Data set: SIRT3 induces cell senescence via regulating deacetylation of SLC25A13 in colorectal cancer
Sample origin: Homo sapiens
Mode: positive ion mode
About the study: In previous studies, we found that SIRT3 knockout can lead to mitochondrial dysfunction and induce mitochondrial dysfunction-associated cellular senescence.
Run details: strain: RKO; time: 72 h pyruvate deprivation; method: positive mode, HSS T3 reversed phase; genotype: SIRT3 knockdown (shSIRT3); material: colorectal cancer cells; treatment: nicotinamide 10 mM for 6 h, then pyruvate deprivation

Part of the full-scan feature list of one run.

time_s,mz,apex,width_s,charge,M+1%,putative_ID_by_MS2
662,250.1763,1.5e7,6,1,13,
663,228.1946,6.3e7,6,1,14,C13H26NO2+
663,524.3693,2.0e7,28,1,31,
664,283.2808,1.2e7,35,1,12,
664,464.3110,1.1e7,26,1,26,C23H47NO6P+
664,111.0200,1.7e7,7,-,-,
664,147.0909,1.3e7,12,-,-,C9H11N2+
665,83.0606,3.3e7,5,-,-,
666,330.3347,1.2e8,5,1,22,
668,112.0177,6.3e6,85,-,-,
669,286.3087,1.1e7,5,1,18,
672,147.0909,1.4e7,10,-,-,C9H11N2+
673,356.3502,4.3e7,5,1,23,
673,111.0200,1.7e7,12,-,-,
676,83.0606,3.1e7,16,-,-,
676,130.0493,8.0e6,7,1,7,
676,255.1575,9.2e6,5,1,15,C14H23O4+
677,332.3292,1.2e8,5,1,26,C23H42N [M]+
677,544.3343,1.1e7,15,1,32,LPC 18:1; C26H52NO7P [M+Na]+
678,522.3530,1.8e8,19,1,28,LPC 18:1; C26H52NO7P [M+H]+
678,225.1949,3.9e7,5,1,14,C13H24N2O [M+H]+
684,111.0200,1.5e7,21,-,-,
684,297.1315,8.2e6,5,1,17,C15H21O6+
684,130.0493,7.8e6,45,-,-,
686,307.2613,2.5e7,14,1,22,
686,358.3659,3.4e7,5,1,25,C22H48NO2+
691,468.3060,2.3e7,5,1,24,C22H47NO7P+
691,147.0909,1.6e7,23,-,-,C9H11N2+
694,327.0061,2.3e7,5,1,11,
694,98.9841,7.6e6,4,-,-,
694,331.0001,7.4e6,5,1,10,
698,376.2572,2.4e8,4,1,22,
698,398.2391,1.2e8,4,1,23,
698,421.3148,1.1e8,4,1,25,
698,393.2836,1.0e8,4,1,24,
698,773.4887,2.5e7,4,1,41,
698,414.2127,1.3e7,5,-,-,
698,768.5328,7.7e6,3,1,51,
698,490.2875,7.3e6,6,1,22,LPC 14:0; C22H46NO7P [M+Na]+
699,468.3060,1.2e8,5,1,24,LPC 14:0; C22H46NO7P [M+H]+
